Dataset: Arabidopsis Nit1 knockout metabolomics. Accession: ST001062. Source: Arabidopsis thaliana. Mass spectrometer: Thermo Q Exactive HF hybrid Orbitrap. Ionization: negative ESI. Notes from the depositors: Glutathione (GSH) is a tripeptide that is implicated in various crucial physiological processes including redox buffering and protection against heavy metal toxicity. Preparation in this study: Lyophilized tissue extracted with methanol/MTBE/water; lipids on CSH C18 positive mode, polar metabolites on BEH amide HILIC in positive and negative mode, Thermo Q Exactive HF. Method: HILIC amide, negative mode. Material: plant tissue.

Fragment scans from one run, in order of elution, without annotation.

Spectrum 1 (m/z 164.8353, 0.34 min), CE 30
(61.9871, 3)  (75.0076, 1)  (121.0284, 5)  (164.8356, 100)

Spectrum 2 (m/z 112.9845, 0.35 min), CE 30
(68.9944, 100)  (88.1944, 61)  (99.3808, 48)  (109.7481, 50)

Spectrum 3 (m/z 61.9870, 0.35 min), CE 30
(61.9870, 100)

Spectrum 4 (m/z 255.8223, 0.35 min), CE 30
(219.8452, 100)  (255.8217, 5)

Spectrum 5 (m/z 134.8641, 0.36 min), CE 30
(134.8643, 100)  (134.8934, 7)

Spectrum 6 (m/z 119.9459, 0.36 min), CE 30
(61.9870, 100)

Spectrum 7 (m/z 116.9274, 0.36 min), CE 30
(68.9291, 2)  (73.0281, 3)  (99.9247, 18)  (116.9274, 100)

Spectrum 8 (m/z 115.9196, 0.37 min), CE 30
(115.9197, 36)  (116.0246, 100)

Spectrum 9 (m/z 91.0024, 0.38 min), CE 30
(50.0105, 92)  (64.3887, 100)

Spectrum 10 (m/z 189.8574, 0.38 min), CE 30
(61.9870, 19)  (143.8643, 100)  (161.8749, 46)  (189.8577, 13)

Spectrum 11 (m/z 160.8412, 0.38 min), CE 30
(73.0283, 2)  (160.8413, 100)

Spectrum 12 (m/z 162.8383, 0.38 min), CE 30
(61.9871, 14)  (162.8383, 100)

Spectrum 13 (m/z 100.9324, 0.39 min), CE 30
(59.0127, 4)  (65.9209, 2)  (73.0282, 9)  (100.9324, 100)

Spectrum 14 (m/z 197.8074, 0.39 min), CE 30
(61.9871, 4)  (153.8993, 6)  (160.8414, 31)  (162.8383, 89)  (197.8075, 100)

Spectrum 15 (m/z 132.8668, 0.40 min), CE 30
(64.9239, 1)  (71.0126, 2)  (115.0026, 5)  (132.8668, 100)

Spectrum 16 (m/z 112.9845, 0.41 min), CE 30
(63.3901, 54)  (63.9916, 42)  (68.9945, 100)  (97.2383, 54)

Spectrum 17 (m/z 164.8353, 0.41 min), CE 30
(61.9871, 4)  (118.1143, 1)  (121.0283, 4)  (164.8354, 100)

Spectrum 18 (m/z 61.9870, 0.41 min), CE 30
(61.9870, 100)

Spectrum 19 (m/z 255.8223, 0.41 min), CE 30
(219.8452, 100)

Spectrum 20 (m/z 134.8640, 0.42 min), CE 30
(73.5389, 1)  (134.8644, 100)

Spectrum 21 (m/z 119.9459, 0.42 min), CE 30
(61.9870, 100)

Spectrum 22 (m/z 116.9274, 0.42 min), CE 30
(73.0281, 3)  (99.9247, 15)  (116.9275, 100)

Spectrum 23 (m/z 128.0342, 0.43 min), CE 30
(54.5297, 1)  (128.0343, 100)

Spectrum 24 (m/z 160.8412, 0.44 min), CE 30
(73.0280, 2)  (160.8413, 100)

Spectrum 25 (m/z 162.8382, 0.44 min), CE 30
(61.9870, 19)  (162.8383, 100)

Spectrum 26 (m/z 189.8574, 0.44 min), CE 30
(61.9870, 18)  (143.8642, 100)  (161.8749, 48)  (189.8575, 15)

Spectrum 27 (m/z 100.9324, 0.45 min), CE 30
(59.0124, 4)  (73.0280, 4)  (100.9324, 100)

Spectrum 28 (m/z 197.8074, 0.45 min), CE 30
(61.9871, 4)  (141.9115, 4)  (153.8993, 5)  (160.8414, 30)  (162.8383, 82)  (197.8075, 100)

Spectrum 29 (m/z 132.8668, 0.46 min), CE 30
(71.0125, 1)  (115.0024, 8)  (132.8668, 100)

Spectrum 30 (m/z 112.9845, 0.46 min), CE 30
(87.2092, 99)  (106.1504, 100)

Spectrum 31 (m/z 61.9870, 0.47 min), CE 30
(61.9870, 100)

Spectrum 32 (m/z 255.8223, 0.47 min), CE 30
(219.8452, 100)  (255.8224, 5)

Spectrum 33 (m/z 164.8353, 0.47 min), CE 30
(61.9871, 5)  (81.8675, 1)  (105.0178, 1)  (119.1324, 1)  (121.0284, 6)  (164.8354, 100)

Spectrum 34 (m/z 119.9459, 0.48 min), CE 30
(61.9871, 100)

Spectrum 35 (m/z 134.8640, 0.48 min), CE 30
(68.9556, 1)  (106.9028, 1)  (134.8644, 100)

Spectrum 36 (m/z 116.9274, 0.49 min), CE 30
(55.0390, 1)  (73.0281, 3)  (99.9246, 19)  (116.9274, 100)

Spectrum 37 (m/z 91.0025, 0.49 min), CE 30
(81.9316, 98)  (86.2330, 100)

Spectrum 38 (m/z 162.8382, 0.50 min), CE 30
(61.9871, 23)  (162.8383, 100)

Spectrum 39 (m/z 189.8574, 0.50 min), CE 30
(61.9870, 19)  (143.8643, 100)  (161.8750, 47)  (189.8575, 12)

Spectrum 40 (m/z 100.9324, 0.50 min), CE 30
(86.0061, 1)  (93.9648, 1)  (100.9324, 100)

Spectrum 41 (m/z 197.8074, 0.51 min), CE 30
(61.9869, 4)  (141.9117, 4)  (153.8990, 5)  (160.8413, 35)  (162.8383, 86)  (197.8074, 100)

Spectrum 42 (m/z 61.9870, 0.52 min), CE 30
(61.9870, 100)

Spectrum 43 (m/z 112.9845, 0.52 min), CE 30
(55.7196, 51)  (56.7377, 53)  (58.8172, 49)  (68.9943, 100)  (89.7925, 59)  (91.5016, 62)

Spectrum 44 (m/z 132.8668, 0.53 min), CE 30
(71.0126, 2)  (115.0026, 6)  (132.8669, 100)

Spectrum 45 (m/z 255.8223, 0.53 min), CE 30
(219.8452, 100)  (255.8222, 4)

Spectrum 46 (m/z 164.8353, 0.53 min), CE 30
(61.9869, 4)  (75.0073, 2)  (87.0074, 2)  (121.0283, 7)  (164.8355, 100)

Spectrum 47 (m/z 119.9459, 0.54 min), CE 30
(61.9871, 100)

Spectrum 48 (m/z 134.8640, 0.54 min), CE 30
(63.3121, 1)  (105.5331, 1)  (113.7337, 1)  (134.8644, 100)

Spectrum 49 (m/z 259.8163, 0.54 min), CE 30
(221.8421, 100)  (223.8392, 57)  (259.8170, 9)

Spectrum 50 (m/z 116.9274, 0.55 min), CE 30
(73.0282, 3)  (99.9246, 18)  (116.9275, 100)

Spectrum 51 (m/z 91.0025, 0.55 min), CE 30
(56.4447, 70)  (57.2580, 70)  (58.8213, 63)  (61.0359, 67)  (61.4622, 100)  (67.5107, 68)

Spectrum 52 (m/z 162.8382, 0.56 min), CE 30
(61.9870, 27)  (162.8384, 100)

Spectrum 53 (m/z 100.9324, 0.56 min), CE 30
(59.0126, 1)  (67.0816, 1)  (73.0281, 3)  (100.9324, 100)

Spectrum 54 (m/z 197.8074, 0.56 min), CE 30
(61.9870, 4)  (153.8994, 4)  (160.8413, 37)  (162.8383, 95)  (197.8075, 100)

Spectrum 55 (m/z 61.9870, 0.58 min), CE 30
(61.9870, 100)

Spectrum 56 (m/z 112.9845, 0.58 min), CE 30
(54.3205, 50)  (68.9943, 100)  (77.1586, 48)  (98.8620, 57)

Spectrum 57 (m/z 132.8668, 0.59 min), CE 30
(71.0126, 1)  (115.0025, 8)  (132.8668, 100)

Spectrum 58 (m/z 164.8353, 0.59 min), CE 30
(61.9870, 6)  (105.0182, 1)  (117.9276, 1)  (121.0282, 7)  (147.8717, 1)  (164.8355, 100)

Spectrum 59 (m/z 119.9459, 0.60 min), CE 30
(61.9871, 100)

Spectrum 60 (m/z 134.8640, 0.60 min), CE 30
(55.9828, 1)  (77.0845, 1)  (134.8644, 100)
